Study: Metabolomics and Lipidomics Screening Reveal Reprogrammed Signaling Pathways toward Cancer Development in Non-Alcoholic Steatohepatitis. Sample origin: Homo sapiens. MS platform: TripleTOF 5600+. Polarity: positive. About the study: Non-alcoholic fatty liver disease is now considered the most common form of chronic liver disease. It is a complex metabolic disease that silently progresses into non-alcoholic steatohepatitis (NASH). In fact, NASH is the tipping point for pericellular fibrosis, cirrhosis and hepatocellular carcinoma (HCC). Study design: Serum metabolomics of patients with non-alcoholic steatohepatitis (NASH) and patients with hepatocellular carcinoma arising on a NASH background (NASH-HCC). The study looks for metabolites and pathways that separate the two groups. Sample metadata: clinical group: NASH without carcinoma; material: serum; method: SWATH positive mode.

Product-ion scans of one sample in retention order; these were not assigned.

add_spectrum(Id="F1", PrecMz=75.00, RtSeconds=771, peak_list=[
    (53.0006, 110),
    (53.0374, 87),
    (55.0532, 67),
    (56.0471, 61),
    (59.0474, 1000),
    (60.0545, 47),
    (60.0792, 93),
    (61.0376, 219),
    (69.0440, 166),
    (70.0635, 50)
])

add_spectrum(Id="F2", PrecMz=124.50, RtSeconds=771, peak_list=[
    (58.0645, 1000),
    (59.0487, 937),
    (59.0708, 376),
    (65.0375, 653),
    (77.0382, 414),
    (93.0566, 421),
    (109.0096, 550),
    (118.0859, 769),
    (121.0266, 370),
    (122.0904, 383)
])

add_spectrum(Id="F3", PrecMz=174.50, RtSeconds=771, peak_list=[
    (65.0388, 307),
    (77.0398, 662),
    (91.0543, 306),
    (105.0354, 377),
    (105.0695, 430),
    (130.0650, 1000),
    (135.0481, 331),
    (149.0261, 437),
    (157.0722, 319),
    (163.0415, 410)
])

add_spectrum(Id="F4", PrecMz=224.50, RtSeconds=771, peak_list=[
    (121.0300, 41),
    (135.0437, 34),
    (139.0400, 72),
    (149.0245, 84),
    (152.0477, 38),
    (153.0553, 62),
    (163.0761, 146),
    (181.0870, 1000),
    (182.0905, 158),
    (205.1589, 78)
])

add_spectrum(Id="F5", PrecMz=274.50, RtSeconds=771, peak_list=[
    (149.0227, 1000),
    (150.0271, 91),
    (163.0738, 51),
    (181.0864, 118),
    (205.0834, 69),
    (219.1726, 64),
    (223.0936, 93),
    (263.0905, 59),
    (264.0452, 285),
    (265.0443, 40)
])

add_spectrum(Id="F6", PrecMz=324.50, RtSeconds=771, peak_list=[
    (209.1267, 282),
    (219.0578, 468),
    (243.1489, 306),
    (299.1407, 340),
    (301.1344, 292),
    (303.1693, 661),
    (304.1668, 316),
    (316.2468, 450),
    (317.1155, 1000),
    (320.2961, 604)
])

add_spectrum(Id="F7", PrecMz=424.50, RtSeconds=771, peak_list=[
    (185.1207, 235),
    (207.0360, 282),
    (295.1042, 199),
    (409.2048, 289),
    (410.2243, 228),
    (412.2919, 278),
    (414.2935, 1000),
    (415.2939, 267),
    (418.1260, 182),
    (419.2313, 182)
])

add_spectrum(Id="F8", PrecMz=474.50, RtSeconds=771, peak_list=[
    (341.0156, 796),
    (369.1191, 382),
    (412.2874, 305),
    (429.0875, 430),
    (445.1199, 695),
    (446.1207, 399),
    (447.1138, 344),
    (464.2808, 1000),
    (466.3070, 314),
    (471.1937, 750)
])

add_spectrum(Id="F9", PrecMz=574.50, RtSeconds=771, peak_list=[
    (347.2227, 909),
    (355.2576, 606),
    (357.2764, 694),
    (374.2162, 567),
    (551.2400, 927),
    (556.2845, 819),
    (557.2672, 951),
    (560.2440, 786),
    (561.3049, 784),
    (565.3152, 1000)
])

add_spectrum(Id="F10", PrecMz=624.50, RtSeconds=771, peak_list=[
    (89.0590, 323),
    (133.0855, 528),
    (177.1110, 441),
    (355.0711, 486),
    (371.1975, 582),
    (414.2950, 428),
    (610.1821, 697),
    (611.1843, 462),
    (619.3429, 1000),
    (620.3455, 646)
])

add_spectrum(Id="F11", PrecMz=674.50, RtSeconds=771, peak_list=[
    (89.0601, 338),
    (133.0870, 560),
    (177.1140, 451),
    (651.3542, 305),
    (657.3054, 352),
    (661.2852, 428),
    (664.3098, 825),
    (665.3013, 575),
    (667.3448, 1000),
    (668.3503, 380)
])

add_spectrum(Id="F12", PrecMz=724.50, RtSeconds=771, peak_list=[
    (133.0851, 472),
    (499.1083, 550),
    (703.1993, 1000),
    (704.2206, 700),
    (705.2160, 417),
    (719.2327, 886),
    (719.3842, 378),
    (720.2451, 528),
    (721.2192, 553),
    (722.2349, 429)
])

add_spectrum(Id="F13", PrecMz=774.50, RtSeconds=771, peak_list=[
    (86.0962, 657),
    (120.0797, 1000),
    (129.1008, 742),
    (130.0636, 516),
    (159.0913, 823),
    (760.2055, 495),
    (762.3896, 516),
    (762.9020, 750),
    (763.3998, 782),
    (763.9086, 519)
])

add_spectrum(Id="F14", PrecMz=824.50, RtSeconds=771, peak_list=[
    (70.0647, 533),
    (86.0955, 762),
    (120.0801, 1000),
    (129.1010, 876),
    (159.0914, 897),
    (763.4113, 606),
    (763.9006, 464),
    (806.8918, 457),
    (807.8278, 500),
    (818.9108, 429)
])

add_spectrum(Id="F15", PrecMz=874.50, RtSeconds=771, peak_list=[
    (120.0801, 477),
    (129.1006, 407),
    (159.0912, 444),
    (762.8949, 436),
    (853.1747, 437),
    (854.3492, 1000),
    (854.5587, 441),
    (855.6201, 576),
    (856.8204, 355),
    (858.0682, 377)
])

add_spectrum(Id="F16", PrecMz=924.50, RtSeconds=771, peak_list=[
    (908.0303, 1000),
    (908.2469, 323),
    (909.2886, 697),
    (909.4246, 887),
    (909.9857, 410),
    (910.5882, 588),
    (910.7223, 566),
    (910.8165, 340),
    (912.1832, 468),
    (912.6816, 353)
])

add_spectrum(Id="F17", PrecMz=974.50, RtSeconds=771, peak_list=[
    (969.1199, 494),
    (969.2916, 250),
    (969.4478, 239),
    (970.6183, 1000),
    (971.1147, 264),
    (971.4457, 462),
    (971.7597, 285),
    (971.9976, 827),
    (972.1333, 306),
    (972.2382, 311)
])

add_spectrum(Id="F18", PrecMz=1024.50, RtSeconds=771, peak_list=[
    (1003.7879, 347),
    (1005.2205, 731),
    (1005.3430, 341),
    (1006.6912, 1000),
    (1006.8284, 864),
    (1008.0452, 662),
    (1008.2491, 608),
    (1009.4981, 533),
    (1009.7472, 382),
    (1011.1958, 322)
])

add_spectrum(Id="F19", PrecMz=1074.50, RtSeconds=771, peak_list=[
    (1047.0602, 628),
    (1050.0375, 742),
    (1050.9933, 693),
    (1051.3840, 646),
    (1051.5277, 646),
    (1052.7728, 683),
    (1054.7021, 1000),
    (1059.0961, 633),
    (1059.5581, 685),
    (1072.1559, 723)
])

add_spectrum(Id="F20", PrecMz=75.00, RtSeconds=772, peak_list=[
    (53.0015, 188),
    (53.0375, 91),
    (59.0481, 1000),
    (60.0444, 122),
    (60.0811, 60),
    (61.0282, 177),
    (65.0348, 57),
    (69.0415, 181),
    (72.0419, 60),
    (73.0636, 66)
])

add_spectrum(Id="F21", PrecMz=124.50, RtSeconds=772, peak_list=[
    (58.0643, 667),
    (59.0490, 511),
    (65.0380, 282),
    (72.0783, 202),
    (77.0377, 325),
    (91.0529, 180),
    (93.0553, 202),
    (118.0854, 1000),
    (121.0287, 238),
    (122.0911, 261)
])

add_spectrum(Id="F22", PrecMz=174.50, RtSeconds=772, peak_list=[
    (77.0394, 354),
    (84.9602, 396),
    (105.0342, 377),
    (130.0666, 1000),
    (133.0620, 298),
    (135.0467, 302),
    (137.1005, 323),
    (149.0259, 601),
    (156.0911, 323),
    (163.0775, 480)
])

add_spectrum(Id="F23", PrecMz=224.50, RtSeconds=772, peak_list=[
    (105.0311, 55),
    (121.0272, 43),
    (130.0638, 48),
    (139.0384, 71),
    (149.0222, 133),
    (153.0538, 52),
    (163.0753, 142),
    (181.0860, 1000),
    (182.0885, 123),
    (205.1570, 71)
])

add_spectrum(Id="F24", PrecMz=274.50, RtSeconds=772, peak_list=[
    (121.0267, 59),
    (149.0228, 1000),
    (150.0253, 68),
    (163.0735, 57),
    (181.0847, 118),
    (205.0860, 57),
    (219.1740, 41),
    (223.0941, 53),
    (263.0894, 43),
    (264.0463, 154)
])

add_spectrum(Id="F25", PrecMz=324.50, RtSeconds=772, peak_list=[
    (112.8971, 454),
    (219.0596, 587),
    (243.1521, 944),
    (296.1434, 555),
    (303.1713, 1000),
    (313.1696, 496),
    (314.1451, 628),
    (315.1470, 646),
    (316.2458, 777),
    (320.3009, 542)
])

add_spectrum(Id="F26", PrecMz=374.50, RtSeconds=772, peak_list=[
    (149.0221, 1000),
    (266.9970, 292),
    (269.0056, 284),
    (299.1420, 405),
    (355.0687, 664),
    (356.0690, 307),
    (359.1594, 299),
    (369.2043, 292),
    (371.1054, 364),
    (372.1057, 451)
])

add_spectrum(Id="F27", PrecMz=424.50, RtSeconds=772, peak_list=[
    (185.1165, 186),
    (221.0871, 201),
    (295.1027, 187),
    (341.0175, 179),
    (409.1911, 232),
    (412.2852, 226),
    (414.2996, 1000),
    (415.2390, 234),
    (416.3018, 179),
    (419.2403, 186)
])

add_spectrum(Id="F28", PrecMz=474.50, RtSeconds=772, peak_list=[
    (221.0864, 163),
    (341.0186, 430),
    (412.2838, 161),
    (429.0962, 340),
    (445.1260, 394),
    (455.2205, 175),
    (464.2859, 1000),
    (465.2851, 246),
    (466.2811, 156),
    (471.1981, 340)
])

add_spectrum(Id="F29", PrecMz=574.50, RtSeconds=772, peak_list=[
    (347.2270, 723),
    (501.0967, 432),
    (555.2878, 400),
    (557.2695, 470),
    (559.2318, 457),
    (560.2380, 1000),
    (561.5197, 417),
    (562.2477, 390),
    (563.2675, 609),
    (567.2192, 419)
])

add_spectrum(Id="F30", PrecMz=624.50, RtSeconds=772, peak_list=[
    (133.0855, 537),
    (177.1117, 453),
    (355.0669, 563),
    (371.1943, 381),
    (414.2995, 298),
    (610.1749, 575),
    (611.1771, 449),
    (612.1901, 328),
    (619.3502, 1000),
    (620.3518, 353)
])

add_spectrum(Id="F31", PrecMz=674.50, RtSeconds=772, peak_list=[
    (89.0599, 428),
    (133.0861, 733),
    (177.1127, 764),
    (299.1416, 382),
    (429.1647, 440),
    (657.3301, 339),
    (661.2932, 667),
    (664.3146, 451),
    (667.3470, 1000),
    (669.3376, 322)
])

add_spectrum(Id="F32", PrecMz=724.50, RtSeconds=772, peak_list=[
    (499.1078, 293),
    (701.2208, 268),
    (702.2614, 314),
    (703.1984, 995),
    (705.2226, 274),
    (705.3102, 393),
    (719.2269, 1000),
    (720.2372, 495),
    (721.2235, 688),
    (721.2911, 302)
])

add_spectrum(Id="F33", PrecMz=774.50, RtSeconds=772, peak_list=[
    (86.0962, 519),
    (120.0805, 1000),
    (129.1009, 600),
    (159.0926, 805),
    (758.2300, 663),
    (759.2136, 625),
    (760.2285, 479),
    (763.3954, 482),
    (765.4006, 521),
    (768.4226, 521)
])

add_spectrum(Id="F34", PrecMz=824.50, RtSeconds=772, peak_list=[
    (86.0952, 704),
    (120.0794, 947),
    (129.1006, 999),
    (159.0899, 1000),
    (762.8959, 619),
    (763.3970, 508),
    (804.3792, 983),
    (805.4148, 513),
    (819.4445, 562),
    (822.4797, 653)
])

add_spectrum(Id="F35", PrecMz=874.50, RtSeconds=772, peak_list=[
    (86.0968, 585),
    (120.0818, 808),
    (129.1034, 812),
    (159.0913, 816),
    (854.4611, 1000),
    (855.4836, 560),
    (855.6414, 575),
    (856.7951, 674),
    (856.9352, 590),
    (859.4802, 576)
])

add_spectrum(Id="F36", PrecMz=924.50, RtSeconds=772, peak_list=[
    (906.6840, 469),
    (907.9374, 432),
    (908.0214, 543),
    (909.3258, 1000),
    (909.4733, 699),
    (910.6044, 388),
    (910.7371, 916),
    (911.5543, 483),
    (912.0029, 514),
    (915.9609, 520)
])

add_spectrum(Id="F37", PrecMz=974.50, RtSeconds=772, peak_list=[
    (969.1375, 188),
    (970.0696, 171),
    (970.5689, 747),
    (970.7199, 275),
    (970.9567, 292),
    (971.2679, 169),
    (971.3604, 174),
    (971.5393, 191),
    (972.0498, 1000),
    (972.2330, 292)
])

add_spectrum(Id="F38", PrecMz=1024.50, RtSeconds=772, peak_list=[
    (1005.1115, 339),
    (1005.2828, 761),
    (1006.2604, 359),
    (1006.4820, 408),
    (1006.6199, 515),
    (1006.7956, 1000),
    (1007.0177, 342),
    (1008.0812, 644),
    (1008.2023, 536),
    (1009.3835, 329)
])

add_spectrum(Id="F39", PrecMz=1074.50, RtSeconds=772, peak_list=[
    (1050.8439, 1000),
    (1051.3511, 950),
    (1051.5308, 866),
    (1052.3763, 766),
    (1055.2961, 849),
    (1058.1820, 971),
    (1058.7236, 904),
    (1059.7933, 834)
])

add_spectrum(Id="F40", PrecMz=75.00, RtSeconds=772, peak_list=[
    (53.0020, 126),
    (53.0389, 84),
    (59.0506, 1000),
    (60.0473, 103),
    (60.0808, 78),
    (61.0290, 62),
    (61.0401, 95),
    (69.0455, 149),
    (72.0476, 18),
    (72.0790, 49)
])

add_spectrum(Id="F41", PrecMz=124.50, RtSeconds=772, peak_list=[
    (58.0660, 731),
    (59.0506, 648),
    (59.0724, 152),
    (61.0679, 179),
    (65.0391, 277),
    (70.0648, 177),
    (72.0801, 232),
    (73.0650, 210),
    (79.0518, 211),
    (118.0879, 1000)
])

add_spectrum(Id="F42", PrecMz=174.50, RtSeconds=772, peak_list=[
    (84.9600, 318),
    (115.0569, 369),
    (128.0593, 316),
    (130.0643, 1000),
    (133.0672, 420),
    (135.0464, 557),
    (149.0251, 515),
    (159.0700, 348),
    (162.1144, 475),
    (167.0748, 358)
])

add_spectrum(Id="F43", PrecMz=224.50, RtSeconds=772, peak_list=[
    (105.0319, 48),
    (139.0375, 76),
    (149.0225, 97),
    (153.0531, 43),
    (159.0637, 60),
    (163.0753, 198),
    (181.0853, 1000),
    (182.0883, 124),
    (205.1575, 92),
    (220.1810, 52)
])

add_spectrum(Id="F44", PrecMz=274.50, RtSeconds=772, peak_list=[
    (121.0278, 41),
    (149.0217, 1000),
    (150.0243, 107),
    (163.0751, 53),
    (181.0850, 72),
    (205.0860, 68),
    (219.1745, 41),
    (223.0964, 67),
    (264.0461, 135),
    (265.0462, 39)
])

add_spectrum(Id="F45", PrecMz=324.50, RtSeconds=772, peak_list=[
    (112.8962, 921),
    (157.1261, 756),
    (219.0595, 618),
    (299.1414, 567),
    (303.1700, 650),
    (314.1519, 971),
    (316.2534, 761),
    (320.2990, 1000),
    (321.1450, 567),
    (321.2916, 628)
])

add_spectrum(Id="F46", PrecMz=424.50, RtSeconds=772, peak_list=[
    (221.0884, 190),
    (281.0480, 177),
    (295.1002, 176),
    (327.2282, 180),
    (407.1775, 182),
    (409.2107, 245),
    (410.2518, 201),
    (414.3004, 1000),
    (415.2954, 239),
    (417.2490, 260)
])

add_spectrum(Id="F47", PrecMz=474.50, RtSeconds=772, peak_list=[
    (221.0806, 200),
    (341.0142, 365),
    (369.1240, 153),
    (429.0915, 224),
    (445.1237, 364),
    (446.1158, 165),
    (464.2799, 1000),
    (465.2844, 376),
    (466.2909, 213),
    (471.1971, 265)
])

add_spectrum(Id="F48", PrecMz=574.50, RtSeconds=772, peak_list=[
    (299.1408, 943),
    (347.2213, 854),
    (550.2847, 552),
    (551.2543, 808),
    (552.2675, 768),
    (560.2403, 1000),
    (561.2379, 559),
    (564.2798, 799),
    (568.2461, 596),
    (569.2264, 546)
])

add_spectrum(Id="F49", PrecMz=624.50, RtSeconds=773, peak_list=[
    (89.0579, 330),
    (133.0849, 578),
    (177.1097, 494),
    (355.0654, 509),
    (371.1938, 637),
    (414.2975, 401),
    (610.1780, 530),
    (611.1862, 475),
    (619.3464, 1000),
    (620.3514, 507)
])

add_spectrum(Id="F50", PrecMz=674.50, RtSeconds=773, peak_list=[
    (89.0588, 499),
    (133.0842, 724),
    (177.1107, 621),
    (299.1397, 724),
    (429.1623, 892),
    (649.2526, 367),
    (661.2783, 391),
    (664.3055, 1000),
    (665.2715, 413),
    (667.3436, 917)
])

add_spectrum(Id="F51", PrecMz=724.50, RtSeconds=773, peak_list=[
    (120.0791, 205),
    (133.0846, 191),
    (159.0924, 176),
    (499.1129, 308),
    (702.2479, 268),
    (703.1993, 459),
    (719.2306, 1000),
    (720.2357, 449),
    (721.2099, 597),
    (722.2102, 236)
])

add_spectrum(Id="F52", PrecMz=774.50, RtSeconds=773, peak_list=[
    (70.0641, 491),
    (86.0952, 653),
    (120.0790, 921),
    (129.0998, 684),
    (159.0917, 1000),
    (719.3835, 429),
    (758.2288, 497),
    (762.8934, 413),
    (763.4151, 509),
    (772.7349, 433)
])

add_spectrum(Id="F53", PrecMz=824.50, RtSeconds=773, peak_list=[
    (70.0650, 396),
    (86.0972, 620),
    (120.0811, 955),
    (129.1013, 757),
    (159.0929, 1000),
    (762.9043, 563),
    (763.4024, 518),
    (805.5775, 467),
    (806.9116, 410),
    (812.9840, 414)
])

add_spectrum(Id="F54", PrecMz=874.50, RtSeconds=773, peak_list=[
    (86.0969, 639),
    (120.0808, 1000),
    (129.1027, 780),
    (159.0912, 820),
    (853.2020, 612),
    (853.7978, 901),
    (854.4186, 771),
    (855.7059, 1000),
    (857.9124, 623),
    (865.9999, 661)
])

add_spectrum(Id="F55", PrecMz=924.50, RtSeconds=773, peak_list=[
    (906.7952, 455),
    (908.1107, 701),
    (909.2770, 375),
    (909.3772, 404),
    (909.4453, 1000),
    (910.1490, 402),
    (910.8168, 381),
    (911.9554, 383),
    (912.0923, 331),
    (913.3042, 351)
])

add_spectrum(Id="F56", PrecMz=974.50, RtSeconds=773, peak_list=[
    (969.4133, 265),
    (970.4778, 244),
    (970.5620, 616),
    (970.6977, 544),
    (970.8210, 261),
    (971.6447, 333),
    (971.8868, 306),
    (971.9918, 763),
    (972.1271, 1000),
    (972.9001, 299)
])

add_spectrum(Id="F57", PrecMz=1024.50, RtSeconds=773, peak_list=[
    (1005.1537, 375),
    (1005.2927, 366),
    (1006.0689, 203),
    (1006.6707, 1000),
    (1008.0569, 338),
    (1008.1599, 380),
    (1008.9446, 211),
    (1009.6575, 406),
    (1009.7977, 184),
    (1012.0632, 209)
])

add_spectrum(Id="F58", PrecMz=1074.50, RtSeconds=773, peak_list=[
    (1050.5341, 504),
    (1051.5363, 1000),
    (1052.1023, 474),
    (1054.3832, 576),
    (1056.6301, 514),
    (1064.1490, 547),
    (1072.5720, 498)
])

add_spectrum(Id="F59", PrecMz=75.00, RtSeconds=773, peak_list=[
    (51.0211, 28),
    (53.0040, 151),
    (53.0387, 58),
    (59.0498, 1000),
    (60.0425, 22),
    (61.0385, 163),
    (65.0381, 32),
    (67.0546, 33),
    (69.0427, 50),
    (73.0680, 45)
])

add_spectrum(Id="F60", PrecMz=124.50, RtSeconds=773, peak_list=[
    (58.0656, 1000),
    (59.0496, 690),
    (59.0726, 237),
    (65.0399, 362),
    (70.0634, 234),
    (72.0820, 192),
    (77.0396, 368),
    (91.0551, 217),
    (118.0859, 849),
    (121.0281, 210)
])

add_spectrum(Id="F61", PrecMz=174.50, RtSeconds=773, peak_list=[
    (93.0608, 272),
    (130.0641, 1000),
    (131.0696, 305),
    (133.0632, 306),
    (135.0408, 397),
    (149.0212, 575),
    (155.0717, 277),
    (162.1176, 245),
    (163.0714, 340),
    (169.0824, 269)
])

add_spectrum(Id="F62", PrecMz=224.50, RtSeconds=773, peak_list=[
    (105.0336, 56),
    (139.0370, 66),
    (149.0230, 114),
    (153.0534, 51),
    (163.0734, 143),
    (181.0860, 1000),
    (182.0898, 129),
    (205.1562, 140),
    (219.1736, 49),
    (220.1814, 46)
])

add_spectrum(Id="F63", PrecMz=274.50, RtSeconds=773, peak_list=[
    (57.0690, 60),
    (121.0273, 73),
    (149.0225, 1000),
    (150.0248, 95),
    (163.0758, 60),
    (181.0858, 116),
    (205.0859, 42),
    (223.0983, 42),
    (224.0145, 39),
    (264.0462, 141)
])

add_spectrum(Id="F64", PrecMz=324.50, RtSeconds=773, peak_list=[
    (112.8961, 569),
    (199.1647, 397),
    (219.0573, 909),
    (243.1469, 568),
    (283.1947, 404),
    (296.1461, 528),
    (303.1751, 536),
    (314.1534, 1000),
    (316.2443, 324),
    (320.2922, 711)
])

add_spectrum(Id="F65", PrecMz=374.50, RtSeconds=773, peak_list=[
    (149.0229, 1000),
    (267.0007, 425),
    (299.1424, 511),
    (355.0675, 681),
    (355.2418, 546),
    (356.0776, 395),
    (359.1599, 602),
    (364.0781, 414),
    (365.1566, 496),
    (371.0996, 696)
])

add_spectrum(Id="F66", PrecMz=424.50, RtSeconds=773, peak_list=[
    (321.2626, 271),
    (407.1907, 163),
    (409.1934, 398),
    (412.2707, 195),
    (413.2578, 218),
    (414.2985, 1000),
    (415.2353, 408),
    (415.3154, 221),
    (416.2053, 196),
    (417.2146, 166)
])

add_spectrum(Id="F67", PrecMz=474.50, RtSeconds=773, peak_list=[
    (339.2647, 110),
    (341.0175, 244),
    (429.0882, 123),
    (445.1205, 183),
    (446.1216, 120),
    (463.2531, 97),
    (464.2858, 1000),
    (465.2857, 361),
    (466.2902, 155),
    (471.2048, 162)
])

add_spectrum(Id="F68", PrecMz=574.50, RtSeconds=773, peak_list=[
    (285.1219, 442),
    (299.1378, 777),
    (347.2267, 167),
    (357.2700, 192),
    (550.2306, 186),
    (558.2969, 211),
    (560.2463, 368),
    (561.3623, 198),
    (568.2393, 1000),
    (569.2482, 664)
])

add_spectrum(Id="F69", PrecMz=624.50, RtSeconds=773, peak_list=[
    (89.0599, 272),
    (133.0846, 582),
    (177.1105, 450),
    (355.0681, 462),
    (371.1910, 410),
    (414.2957, 419),
    (610.1775, 537),
    (611.1899, 311),
    (619.3428, 1000),
    (620.3554, 376)
])

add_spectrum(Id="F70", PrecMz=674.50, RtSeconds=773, peak_list=[
    (89.0583, 527),
    (133.0845, 724),
    (177.1108, 738),
    (221.1384, 431),
    (299.1379, 833),
    (429.1646, 965),
    (659.2960, 429),
    (661.2854, 385),
    (664.3163, 657),
    (667.3478, 1000)
])

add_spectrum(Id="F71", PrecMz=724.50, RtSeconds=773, peak_list=[
    (120.0795, 156),
    (133.0862, 237),
    (177.1140, 150),
    (515.1010, 175),
    (703.2036, 282),
    (703.3585, 167),
    (719.2291, 1000),
    (720.2332, 319),
    (721.2249, 528),
    (722.2305, 174)
])

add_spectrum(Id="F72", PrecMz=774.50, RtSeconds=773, peak_list=[
    (70.0648, 489),
    (86.0960, 661),
    (120.0794, 1000),
    (129.1009, 781),
    (159.0915, 847),
    (217.0805, 495),
    (762.4122, 454),
    (762.8915, 631),
    (763.3986, 587),
    (768.4037, 494)
])

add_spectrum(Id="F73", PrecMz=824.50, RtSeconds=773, peak_list=[
    (86.0969, 714),
    (120.0804, 959),
    (129.1016, 782),
    (159.0928, 1000),
    (762.9055, 472),
    (763.3934, 498),
    (784.4253, 479),
    (806.7565, 473),
    (812.4122, 533),
    (814.4694, 489)
])

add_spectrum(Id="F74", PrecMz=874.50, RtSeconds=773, peak_list=[
    (86.0958, 724),
    (120.0796, 1000),
    (129.1024, 750),
    (159.0937, 898),
    (853.1505, 937),
    (853.9305, 855),
    (854.4138, 991),
    (855.6234, 856),
    (863.9955, 768),
    (874.5049, 726)
])

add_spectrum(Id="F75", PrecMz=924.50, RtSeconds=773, peak_list=[
    (907.9539, 378),
    (908.1451, 329),
    (908.8293, 182),
    (909.4383, 1000),
    (910.5633, 184),
    (910.6636, 237),
    (910.8063, 291),
    (912.3834, 203),
    (912.7262, 235),
    (913.3313, 198)
])

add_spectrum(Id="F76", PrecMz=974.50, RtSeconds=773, peak_list=[
    (969.0852, 165),
    (969.2173, 193),
    (970.5823, 1000),
    (970.8180, 196),
    (971.3970, 160),
    (971.9222, 203),
    (972.0399, 471),
    (972.1649, 430),
    (972.2717, 172),
    (972.8434, 246)
])

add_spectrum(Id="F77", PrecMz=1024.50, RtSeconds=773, peak_list=[
    (1005.2090, 743),
    (1005.3660, 343),
    (1006.6327, 680),
    (1006.7659, 470),
    (1007.6141, 352),
    (1008.1459, 1000),
    (1008.3188, 313),
    (1008.4173, 312),
    (1012.4261, 293),
    (1013.3798, 333)
])

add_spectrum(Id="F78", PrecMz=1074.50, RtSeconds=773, peak_list=[
    (1041.7892, 901),
    (1051.4978, 983),
    (1053.0966, 725),
    (1055.2198, 770),
    (1060.1169, 774),
    (1060.7041, 1000),
    (1065.3278, 714),
    (1071.4064, 762)
])

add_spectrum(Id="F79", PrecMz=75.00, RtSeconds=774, peak_list=[
    (53.0035, 237),
    (53.0394, 124),
    (56.0506, 52),
    (58.0707, 121),
    (59.0503, 1000),
    (60.0622, 49),
    (60.0790, 66),
    (61.0396, 236),
    (69.0433, 64),
    (70.0656, 84)
])

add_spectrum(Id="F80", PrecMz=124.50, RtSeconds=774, peak_list=[
    (58.0652, 662),
    (59.0494, 406),
    (59.0726, 160),
    (65.0375, 238),
    (67.0534, 157),
    (106.0651, 180),
    (115.0577, 129),
    (118.0870, 1000),
    (119.0912, 270),
    (121.0300, 335)
])

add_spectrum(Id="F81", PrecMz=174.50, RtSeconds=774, peak_list=[
    (77.0361, 318),
    (105.0328, 333),
    (130.0627, 1000),
    (135.0414, 404),
    (135.1012, 279),
    (149.0224, 656),
    (153.0604, 315),
    (162.0506, 289),
    (163.0739, 308),
    (165.0693, 271)
])

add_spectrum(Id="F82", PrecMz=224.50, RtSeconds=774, peak_list=[
    (105.0320, 77),
    (139.0401, 65),
    (149.0223, 221),
    (153.0521, 57),
    (159.0653, 63),
    (163.0751, 185),
    (181.0856, 1000),
    (182.0887, 136),
    (205.1587, 113),
    (214.0907, 62)
])

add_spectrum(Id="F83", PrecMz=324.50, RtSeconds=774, peak_list=[
    (112.8962, 361),
    (169.0833, 387),
    (185.1056, 632),
    (243.1481, 439),
    (296.1379, 557),
    (301.1490, 460),
    (305.2447, 376),
    (314.1513, 1000),
    (315.1439, 514),
    (316.2479, 500)
])

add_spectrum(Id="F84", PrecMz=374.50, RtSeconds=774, peak_list=[
    (149.0220, 1000),
    (355.0673, 897),
    (357.1770, 353),
    (359.1570, 670),
    (361.1686, 312),
    (365.1676, 285),
    (367.1794, 285),
    (370.2194, 573),
    (371.2332, 319),
    (372.2282, 277)
])

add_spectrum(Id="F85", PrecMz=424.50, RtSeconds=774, peak_list=[
    (207.0317, 402),
    (341.2514, 381),
    (401.2132, 320),
    (410.2034, 389),
    (411.1190, 564),
    (414.3014, 1000),
    (415.2476, 392),
    (415.3077, 339),
    (417.2635, 433),
    (422.2954, 407)
])

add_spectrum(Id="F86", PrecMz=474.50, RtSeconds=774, peak_list=[
    (221.0873, 79),
    (339.2687, 80),
    (341.0164, 152),
    (429.0938, 62),
    (445.1226, 112),
    (464.2854, 1000),
    (465.2907, 356),
    (466.2812, 131),
    (471.2025, 88),
    (472.3115, 60)
])

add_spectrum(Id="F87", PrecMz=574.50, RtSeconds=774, peak_list=[
    (285.1205, 499),
    (287.1385, 257),
    (299.1363, 736),
    (300.1400, 184),
    (375.2310, 149),
    (551.2542, 216),
    (560.2338, 244),
    (568.2451, 1000),
    (569.2456, 569),
    (570.2526, 147)
])

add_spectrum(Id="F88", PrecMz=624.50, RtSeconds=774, peak_list=[
    (133.0851, 500),
    (177.1096, 378),
    (355.0619, 525),
    (371.1978, 418),
    (414.2953, 439),
    (607.2460, 406),
    (610.1816, 749),
    (611.1850, 530),
    (612.1807, 474),
    (619.3448, 1000)
])

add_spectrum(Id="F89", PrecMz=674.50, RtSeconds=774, peak_list=[
    (89.0581, 329),
    (133.0850, 556),
    (177.1114, 483),
    (299.1371, 965),
    (429.1670, 880),
    (657.3167, 284),
    (661.2759, 383),
    (664.3045, 732),
    (667.3375, 1000),
    (668.3360, 460)
])

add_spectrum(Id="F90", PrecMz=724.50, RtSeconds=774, peak_list=[
    (499.1174, 153),
    (701.2194, 157),
    (702.2443, 159),
    (703.2061, 382),
    (704.2159, 204),
    (705.3041, 132),
    (719.2357, 1000),
    (720.2344, 348),
    (721.2156, 542),
    (722.2280, 186)
])

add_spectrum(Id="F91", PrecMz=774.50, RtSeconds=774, peak_list=[
    (86.0964, 533),
    (120.0810, 1000),
    (129.1034, 783),
    (159.0921, 912),
    (753.3877, 478),
    (758.2392, 491),
    (762.9053, 556),
    (763.2087, 449),
    (763.4141, 770),
    (763.9081, 601)
])

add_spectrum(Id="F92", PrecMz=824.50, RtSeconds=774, peak_list=[
    (70.0639, 453),
    (86.0956, 691),
    (120.0796, 991),
    (129.1014, 857),
    (159.0899, 1000),
    (762.8840, 689),
    (763.4074, 648),
    (805.6014, 569),
    (813.4469, 512),
    (821.4412, 506)
])

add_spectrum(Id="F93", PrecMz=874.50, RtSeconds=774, peak_list=[
    (120.0796, 986),
    (129.1010, 786),
    (159.0920, 1000),
    (851.8304, 779),
    (853.0345, 703),
    (854.3212, 693),
    (855.5917, 818),
    (856.8361, 704),
    (857.9390, 971),
    (859.1481, 876)
])

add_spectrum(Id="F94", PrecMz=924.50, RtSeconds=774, peak_list=[
    (906.8036, 360),
    (908.0880, 809),
    (909.3965, 1000),
    (909.5110, 352),
    (910.5260, 381),
    (910.6956, 544),
    (910.7920, 412),
    (911.9753, 597),
    (912.1236, 653),
    (913.3511, 357)
])

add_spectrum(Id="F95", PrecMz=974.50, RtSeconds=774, peak_list=[
    (968.4417, 256),
    (970.5850, 763),
    (971.3726, 266),
    (971.5125, 285),
    (971.6464, 241),
    (971.9194, 1000),
    (972.0375, 422),
    (972.1487, 510),
    (972.9058, 260),
    (974.4890, 346)
])

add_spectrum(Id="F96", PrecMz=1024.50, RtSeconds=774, peak_list=[
    (1005.1038, 276),
    (1005.2885, 292),
    (1006.0072, 250),
    (1006.2757, 256),
    (1006.6872, 1000),
    (1006.7935, 292),
    (1008.1792, 881),
    (1009.4696, 331),
    (1010.9595, 229),
    (1011.2007, 348)
])

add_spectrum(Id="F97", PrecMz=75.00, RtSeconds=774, peak_list=[
    (53.0016, 122),
    (53.0378, 53),
    (59.0481, 1000),
    (60.0499, 113),
    (61.0321, 139),
    (63.9971, 33),
    (69.0457, 78),
    (71.0534, 26),
    (72.0437, 35),
    (72.0800, 53)
])

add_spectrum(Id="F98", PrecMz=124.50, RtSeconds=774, peak_list=[
    (58.0651, 577),
    (59.0490, 530),
    (59.0716, 209),
    (65.0381, 292),
    (73.0654, 225),
    (77.0383, 172),
    (114.0898, 233),
    (118.0854, 1000),
    (119.0869, 221),
    (121.0258, 248)
])

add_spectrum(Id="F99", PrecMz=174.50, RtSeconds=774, peak_list=[
    (77.0373, 421),
    (117.0577, 274),
    (120.0665, 277),
    (130.0652, 1000),
    (135.0435, 304),
    (143.0810, 302),
    (149.0224, 542),
    (162.1159, 364),
    (163.0399, 323),
    (163.0757, 353)
])

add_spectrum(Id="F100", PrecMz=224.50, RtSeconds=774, peak_list=[
    (105.0334, 67),
    (149.0224, 197),
    (159.0665, 53),
    (163.0755, 214),
    (181.0861, 1000),
    (182.0885, 121),
    (203.1262, 49),
    (205.1596, 175),
    (219.1779, 76),
    (220.1836, 57)
])
